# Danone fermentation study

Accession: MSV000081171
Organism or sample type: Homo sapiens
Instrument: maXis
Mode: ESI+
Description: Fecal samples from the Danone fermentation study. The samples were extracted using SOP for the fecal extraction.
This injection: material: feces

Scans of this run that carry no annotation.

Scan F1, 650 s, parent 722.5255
strong (>30%): 447.2954 305.8719 409.2668 685.4299 87.0447 621.4135 467.3043 325.2179 247.8329 525.3524

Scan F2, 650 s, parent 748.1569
strong (>30%): 725.8302 725.4958 726.1663 744.4976 726.5020 744.8326
medium (5-30%): 725.1482 726.8358 676.5775 745.1674

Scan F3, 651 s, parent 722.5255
strong (>30%): 447.2842 389.2497 679.4503 505.3326 186.1232 621.4207 685.4343 496.3297 438.2807 117.0905

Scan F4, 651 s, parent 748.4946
strong (>30%): 725.8276 725.4929 726.1592 726.4970
medium (5-30%): 745.1588 745.5120 744.8380 676.5870 748.4946 744.4863

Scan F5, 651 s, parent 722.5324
strong (>30%): 117.0903 175.1317 505.3325 325.2153 438.2885 305.8709 621.4144 99.0803 496.3333 267.1754

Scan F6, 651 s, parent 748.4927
strong (>30%): 725.8287 725.4963 726.1616
medium (5-30%): 726.4996 745.1717 744.8372 726.8320 748.4824 727.1792 677.5878

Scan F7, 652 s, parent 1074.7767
strong (>30%): 1074.7714 563.3730
medium (5-30%): 795.5441 679.4550 853.5958 87.0431 99.0824 117.0885 796.5443 621.4154

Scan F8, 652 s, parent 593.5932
strong (>30%): 593.5933 310.3103
medium (5-30%): 311.3157 327.3332 309.3247 591.3925 310.3481 328.3277 525.2791
weak (<5%): 215.1513

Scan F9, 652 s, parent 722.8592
strong (>30%): 496.3304 447.2952 467.3069 679.4578 117.0899 685.4340 389.2514 175.1323 325.2176 305.8716

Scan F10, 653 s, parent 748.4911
strong (>30%): 725.8301 725.4941 726.1658 726.4951
medium (5-30%): 745.1663 744.8381 744.5006 745.4924 615.5715 725.1512

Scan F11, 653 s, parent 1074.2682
strong (>30%): 1074.2645 679.4604
medium (5-30%): 563.3758 621.4153 911.6196 853.5948 737.4932 969.6737 795.5300 796.5476

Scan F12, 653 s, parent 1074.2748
strong (>30%): 1074.2694 795.5486
medium (5-30%): 679.4556 853.5997 389.2545 563.3776 621.4122 1072.2750 447.2970 99.0812

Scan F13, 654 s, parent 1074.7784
strong (>30%): 1074.7777
medium (5-30%): 679.4606 853.5864 969.6633 737.5117 795.5426 911.6271 389.2567 563.3809 621.4153

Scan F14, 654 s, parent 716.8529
strong (>30%): 438.2912 247.8304 117.0902 389.2495 496.3307 554.3698 679.4585 467.3087 186.1245 525.3625

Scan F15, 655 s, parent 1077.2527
strong (>30%): 1077.2523
medium (5-30%): 1074.7792 1074.2704 1075.2708 1075.7405
weak (<5%): 795.5410 853.5905 117.0920 796.5526 1075.6533

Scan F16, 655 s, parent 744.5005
strong (>30%): 725.8274 725.4995 744.5035 726.1692
medium (5-30%): 742.5140 726.4993 741.4910 742.8443 741.9871 741.5967

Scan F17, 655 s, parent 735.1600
strong (>30%): 735.1622 733.5178 731.4986
medium (5-30%): 337.0868 689.4397 229.1420 438.2905 732.8513 157.1217 394.7746

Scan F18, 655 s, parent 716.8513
strong (>30%): 438.2880 525.3510 267.1772 554.3752 447.2908 247.8310 496.3318 389.2505 563.3781 525.8528

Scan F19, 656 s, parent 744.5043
strong (>30%): 744.5006 725.8366 725.4985 726.1674
medium (5-30%): 742.5106 726.5027 742.8400 257.1664 741.1992 676.6135

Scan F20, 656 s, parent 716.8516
strong (>30%): 438.2879 117.0910 496.3337 389.2486 447.2943 247.8310 233.1736 157.1211 175.1330 99.0802

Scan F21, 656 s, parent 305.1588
strong (>30%): 305.1571
medium (5-30%): 303.1619 91.0548
weak (<5%): 212.2302 181.0909 303.1392 238.9008 178.1074 90.9732 303.1038

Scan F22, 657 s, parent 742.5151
strong (>30%): 725.4916 87.0445 725.8307 203.1255
medium (5-30%): 725.8818 117.0942 726.1634 739.8311 214.1373 417.2484

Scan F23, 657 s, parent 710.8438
strong (>30%): 365.1359 366.1364
medium (5-30%): 175.1341 707.1649 137.1073 117.0903 157.1232 233.1730 707.4769 367.1409

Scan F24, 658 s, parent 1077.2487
strong (>30%): 1077.2535
medium (5-30%): 1074.2751 1074.7698 1075.2814
weak (<5%): 853.5881 737.5061 679.4633 969.6619 795.5562 157.1255

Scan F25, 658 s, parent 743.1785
strong (>30%): 725.4980 725.8340 726.1686 743.1727 117.0907
medium (5-30%): 87.0445 233.1734 737.5018 739.5053 203.1266

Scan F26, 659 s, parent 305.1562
strong (>30%): 305.1559
medium (5-30%): 113.0598 91.0531 212.2460 289.1425
weak (<5%): 144.9785 158.9613 272.8214 150.9462 131.0068

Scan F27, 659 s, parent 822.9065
strong (>30%): 822.9037
medium (5-30%): 821.2501 820.5546 820.9106 200.1225 820.2437 819.8955 604.4211 117.0886 820.1068

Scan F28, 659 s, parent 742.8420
strong (>30%): 725.4911 725.8290 87.0437 742.8515
medium (5-30%): 287.1863 515.3121 726.1655 157.1239 229.1443 741.1774

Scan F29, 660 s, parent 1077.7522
strong (>30%): 1077.7521
medium (5-30%): 1074.2747 1074.7655 1075.2731 1075.7860
weak (<5%): 1075.7111 1076.2303 853.5712 1027.7065 679.4603

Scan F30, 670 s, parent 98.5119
strong (>30%): 87.0042 96.0097
medium (5-30%): 97.0098 90.9473 88.0032 77.9994
weak (<5%): 95.0098 88.9036 96.9877 82.9940

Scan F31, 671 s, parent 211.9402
strong (>30%): 149.0599 211.9386 188.9232 170.9127
medium (5-30%): 193.9308 105.0318 84.9607 179.0063 125.9898 149.9488

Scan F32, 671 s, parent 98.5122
strong (>30%): 87.0042 96.0093
medium (5-30%): 86.0069 90.9482 97.0104 77.9976 96.9956
weak (<5%): 95.0121 80.9727 74.9568

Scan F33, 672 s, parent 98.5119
strong (>30%): 87.0045 96.0096
medium (5-30%): 90.9478 86.0077 78.0000
weak (<5%): 74.9727 88.9537 88.0044 96.0346 74.9359

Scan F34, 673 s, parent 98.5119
strong (>30%): 87.0042 96.0092
medium (5-30%): 97.0098 95.0097 90.9467 77.9985
weak (<5%): 85.9949 79.0236 78.9991 82.9961

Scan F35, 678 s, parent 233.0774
strong (>30%): 233.0764 211.9389
medium (5-30%): 193.9314 188.9261 197.0138 186.9328 209.0602 210.9259 136.9313 178.9139

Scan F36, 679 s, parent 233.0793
strong (>30%): 233.0784 211.9397
medium (5-30%): 188.9260 193.9277 215.0188 226.8980 210.9390 197.0112 218.0745 160.9887

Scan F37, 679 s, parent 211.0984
strong (>30%): 149.0596
medium (5-30%): 105.0362 188.9251 193.9294
weak (<5%): 150.0661 77.0368 207.0192 124.9977 204.9449 170.8723

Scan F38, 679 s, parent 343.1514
strong (>30%): 163.0743 105.0332
medium (5-30%): 164.0782 106.0383 286.8562 296.3660
weak (<5%): 284.8694 110.0211 327.8961 328.8586

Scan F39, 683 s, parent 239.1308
strong (>30%): 163.0736 105.0324
medium (5-30%): 170.9115 211.9437 164.0742 233.9211 193.9285 178.9520 188.9227 229.9420

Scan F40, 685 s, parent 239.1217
strong (>30%): 105.0331 163.0770
medium (5-30%): 211.9416 170.9112 178.9514 216.9173 117.0899 233.9417 233.9180 193.9260

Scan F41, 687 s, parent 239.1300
strong (>30%): 163.0742 105.0322
medium (5-30%): 178.9521 211.9388 188.9250 171.9250 180.9032 106.0318 201.0474 98.9723

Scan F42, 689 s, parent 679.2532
strong (>30%): 365.1351 337.1016
medium (5-30%): 366.1400 603.4518 365.2007 467.3102 391.7561 347.0258 571.0132 105.0439

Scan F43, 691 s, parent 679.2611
strong (>30%): 365.1315 337.1042
medium (5-30%): 366.1462 338.1061 601.8961 201.8549 284.8744 361.9489 445.8375 637.9952

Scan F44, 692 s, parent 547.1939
strong (>30%): 337.1042
medium (5-30%): 233.0797 338.1046 500.7677 526.8042 527.0000 529.4335 365.0070 118.9246 337.0603

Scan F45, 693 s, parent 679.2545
strong (>30%): 365.1375 337.1047 366.1396
medium (5-30%): 337.0699 621.6751 655.0623 660.6331 149.0562 338.1111 562.6503

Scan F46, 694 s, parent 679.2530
strong (>30%): 365.1333 337.1039 366.1425
medium (5-30%): 338.1038 674.5002 376.8536 475.8643 644.1095 492.3692 288.9380

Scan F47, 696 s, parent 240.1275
strong (>30%): 163.0742 105.0320
medium (5-30%): 211.9407 160.9416 233.9232 193.9262 188.9281 215.0242 172.9208 195.0478

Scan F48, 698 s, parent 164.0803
strong (>30%): 105.0345 164.0790 106.0349
medium (5-30%): 144.9285 95.0503 139.9880 152.0378 97.9920 100.0463 127.9693

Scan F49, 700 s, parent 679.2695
strong (>30%): 365.1357 337.1060 366.1379
medium (5-30%): 338.1076 106.0389 105.0359 635.7126 365.8582 367.1181
weak (<5%): 363.0803

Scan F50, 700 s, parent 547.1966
strong (>30%): 337.1055
medium (5-30%): 338.1041 337.0532 233.0775 526.9831 339.1093 402.7701 231.0800 401.7507 133.9680

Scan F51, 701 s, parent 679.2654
strong (>30%): 365.1352 337.1076
medium (5-30%): 366.1395 338.1003 560.8013 462.8058 163.0746 371.0327 500.7403 219.2335

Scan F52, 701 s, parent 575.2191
strong (>30%): 337.1040 365.1325
medium (5-30%): 261.1081 366.1377 338.1020 339.1109 262.8870 149.0589 233.0833 404.8216

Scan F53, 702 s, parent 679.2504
strong (>30%): 365.1367 337.1048
medium (5-30%): 338.1101 366.1331 222.2125 489.6956 337.0664 622.6500 400.2816 143.0007

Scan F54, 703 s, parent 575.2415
strong (>30%): 337.1017 365.1393 261.1075
medium (5-30%): 338.1066 163.0744 366.1400 501.7642 233.0710 365.0300 243.1049

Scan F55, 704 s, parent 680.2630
strong (>30%): 365.1360 337.1029
medium (5-30%): 366.1374 338.1039 143.1070
weak (<5%): 339.1111 329.8399 468.6906 641.9288 554.8611

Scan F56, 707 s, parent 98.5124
strong (>30%): 96.0097 87.0046 97.0103
medium (5-30%): 96.1159 77.9992 90.9485 95.9164

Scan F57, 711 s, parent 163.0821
strong (>30%): 105.0335
medium (5-30%): 107.0506 91.0556 139.9765 100.9914 95.0440 101.0938 121.1024 131.0057

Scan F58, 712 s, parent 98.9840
strong (>30%): 98.9840
medium (5-30%): 96.0077 87.0058 90.9400

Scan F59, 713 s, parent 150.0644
strong (>30%): 105.0327 150.0645
medium (5-30%): 77.0383 106.0380 95.0365
weak (<5%): 131.8219

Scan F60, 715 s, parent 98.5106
strong (>30%): 96.0102 87.0048 95.0112 86.0056 81.9598

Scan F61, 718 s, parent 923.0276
strong (>30%): 789.9928 677.9776
medium (5-30%): 565.9546 247.9317 433.9448 453.9521 321.9259 678.9764 250.9123 229.9238

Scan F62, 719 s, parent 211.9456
strong (>30%): 149.0596 105.0331
medium (5-30%): 150.0636
weak (<5%): 125.9831 106.0394 77.0396 149.1156 96.0075 99.0824 119.0824

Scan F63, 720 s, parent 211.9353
strong (>30%): 149.0599 105.0338
medium (5-30%): 150.0621
weak (<5%): 106.0379 193.1268 190.9217 158.9899 181.0520 138.9948

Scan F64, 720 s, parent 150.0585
strong (>30%): 105.0324 150.0618
medium (5-30%): 106.0373 132.0060 134.0232 144.9613 126.9730 142.9730 95.0291 122.0161

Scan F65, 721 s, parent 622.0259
strong (>30%): 622.0287
medium (5-30%): 246.9199 342.9131 81.0709 393.9613 539.9891 348.8565 525.1808 599.5490 517.2361

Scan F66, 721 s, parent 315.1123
strong (>30%): 149.0589
medium (5-30%): 150.0615 105.0332

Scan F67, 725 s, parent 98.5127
strong (>30%): 95.0187 93.0975 96.0105 87.0081

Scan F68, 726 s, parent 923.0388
strong (>30%): 789.9885 677.9747
medium (5-30%): 565.9640 247.9340 453.9443 321.9284 790.9921 545.9574 678.9827 341.9389

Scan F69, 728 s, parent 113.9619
strong (>30%): 113.9632 90.9468
medium (5-30%): 100.9432 108.9585
weak (<5%): 99.0048 90.9996 91.9507 97.0651

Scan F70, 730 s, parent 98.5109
strong (>30%): 87.0047 96.0082
medium (5-30%): 90.9472

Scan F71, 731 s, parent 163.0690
strong (>30%): 105.0329
medium (5-30%): 139.9825 128.0576 117.9659 107.0377

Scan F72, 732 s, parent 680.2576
strong (>30%): 365.1384 337.1043
medium (5-30%): 366.1380 338.1086 149.0570 367.1391 395.7230 337.2473 561.9330 366.0974

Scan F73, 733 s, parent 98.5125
strong (>30%): 96.0098 87.0063
medium (5-30%): 97.0105 95.0118 75.9288

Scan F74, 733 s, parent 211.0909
strong (>30%): 149.0600 105.0339
medium (5-30%): 150.0637
weak (<5%): 106.0383 149.0253 189.0397 173.1243 175.1491 191.0789 172.9472

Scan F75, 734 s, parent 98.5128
strong (>30%): 96.0095 87.0037
medium (5-30%): 97.0096 95.0330 88.0017

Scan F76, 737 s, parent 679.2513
strong (>30%): 365.1368 337.1054 366.1445
medium (5-30%): 338.1102 105.0357 367.1456 365.1910 365.2510 497.7933 274.0130

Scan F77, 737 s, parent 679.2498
strong (>30%): 365.1364 337.1044
medium (5-30%): 366.1439 338.1032 367.1496 163.0731 212.9669 339.1216
weak (<5%): 127.1132 368.1381

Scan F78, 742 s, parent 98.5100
strong (>30%): 87.0039 96.0070
medium (5-30%): 78.0008 90.9487 90.9355

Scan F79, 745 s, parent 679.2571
strong (>30%): 365.1348 337.1045
medium (5-30%): 366.1388 338.1076 629.7848 510.4402
weak (<5%): 601.2223 569.3416 338.0474 244.1091

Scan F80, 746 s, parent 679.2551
strong (>30%): 365.1384 337.1016
medium (5-30%): 366.1422 338.1191 367.1411
weak (<5%): 318.9846 304.3429 367.2163 502.6891 463.7589

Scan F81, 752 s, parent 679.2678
strong (>30%): 365.1342 337.1039
medium (5-30%): 366.1375 338.1099
weak (<5%): 587.8265 406.8528 505.8485 339.1060 336.7372 579.8795

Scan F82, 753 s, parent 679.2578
strong (>30%): 365.1370 337.1027
medium (5-30%): 366.1331 367.1325 338.0995 363.9708 517.9867 632.2305
weak (<5%): 120.9714 369.3113

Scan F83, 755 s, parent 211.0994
strong (>30%): 149.0589 105.0323
medium (5-30%): 150.0628
weak (<5%): 149.0182 104.9790 204.9697 193.9295 77.0375 125.9867 162.0077

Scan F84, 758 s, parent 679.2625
strong (>30%): 365.1371 366.1409
medium (5-30%): 337.1017 338.1094 367.1500 320.6547
weak (<5%): 635.3405 337.0701 371.9812 657.7166

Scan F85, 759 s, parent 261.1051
strong (>30%): 261.1081
weak (<5%): 155.0057 238.9983 205.1425 256.8774 166.0142 236.9951 224.9998 258.9482 187.0057

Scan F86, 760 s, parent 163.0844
strong (>30%): 105.0331
medium (5-30%): 106.0374 91.0598 112.0299 117.9807 115.0547

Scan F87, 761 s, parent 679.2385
strong (>30%): 365.1358 337.1019
medium (5-30%): 338.1042 366.1371
weak (<5%): 478.5097 339.1030 603.1825 367.1387 400.8802 576.7445

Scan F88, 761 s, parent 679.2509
strong (>30%): 365.1384 337.1024 366.1375
medium (5-30%): 338.1100 337.0685 283.0407
weak (<5%): 313.3034 658.7509 640.9714 538.9922

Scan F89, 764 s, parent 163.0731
strong (>30%): 163.0755 105.0336
medium (5-30%): 113.9649
weak (<5%): 131.0484 139.0506 139.9822 149.9743 118.0651 142.0676 121.0020

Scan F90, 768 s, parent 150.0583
strong (>30%): 105.0330
medium (5-30%): 106.0397 95.0767 132.0028 146.0297 126.9715 127.9770 128.0179

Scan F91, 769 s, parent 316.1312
strong (>30%): 149.0597
medium (5-30%): 150.0627 105.0332
weak (<5%): 151.0676

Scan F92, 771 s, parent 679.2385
strong (>30%): 365.1360 337.1020
medium (5-30%): 366.1414 338.1113 365.0870 367.1471 339.1055
weak (<5%): 337.0626 366.1117 237.0065

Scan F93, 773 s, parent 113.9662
strong (>30%): 90.9470 113.9637
medium (5-30%): 108.9581 100.9414 100.0270

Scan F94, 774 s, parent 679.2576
strong (>30%): 365.1359 337.1039 366.1415
medium (5-30%): 338.1068
weak (<5%): 381.4346 367.1408 600.3329 366.2464 365.0452 398.7545

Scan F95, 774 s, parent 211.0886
strong (>30%): 149.0589
medium (5-30%): 105.0332 150.0604
weak (<5%): 106.0328 84.9616 150.9084 77.0387 157.0996 180.0062 169.0238

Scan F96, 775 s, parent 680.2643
strong (>30%): 365.1364 337.1047
medium (5-30%): 366.1338 338.1077
weak (<5%): 525.1771 497.4825 466.9637 528.3328 367.1502 641.9141

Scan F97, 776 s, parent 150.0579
strong (>30%): 105.0340
medium (5-30%): 126.9696 99.0016 116.9632 89.0591 106.0372 144.9520 110.0058 128.0183 147.0688

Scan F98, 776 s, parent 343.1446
strong (>30%): 163.0746
medium (5-30%): 105.0329 164.0806
weak (<5%): 283.0251 318.9546 338.8646 297.9230 233.0282

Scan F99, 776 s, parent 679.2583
strong (>30%): 365.1351 337.1048
medium (5-30%): 366.1377 338.1109
weak (<5%): 233.0732 367.1370 366.0172 551.9333 272.8684 609.6904

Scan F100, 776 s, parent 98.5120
strong (>30%): 87.0045 96.0097
medium (5-30%): 97.0105 74.9519 90.0084

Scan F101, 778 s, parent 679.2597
strong (>30%): 365.1328 337.1040
medium (5-30%): 366.1443 338.1080 602.1371 163.0770 367.1474 583.4518
weak (<5%): 337.0350 339.1066

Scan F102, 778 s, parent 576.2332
strong (>30%): 365.1353 337.1055 338.1091 261.1131
medium (5-30%): 366.1358 261.0626 197.0102 339.1028 251.8672 149.0604

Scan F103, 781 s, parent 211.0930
strong (>30%): 149.0595 105.0326
medium (5-30%): 150.0635 106.0375 77.0391
weak (<5%): 196.0597 176.9689 188.9200 143.9944 184.9320
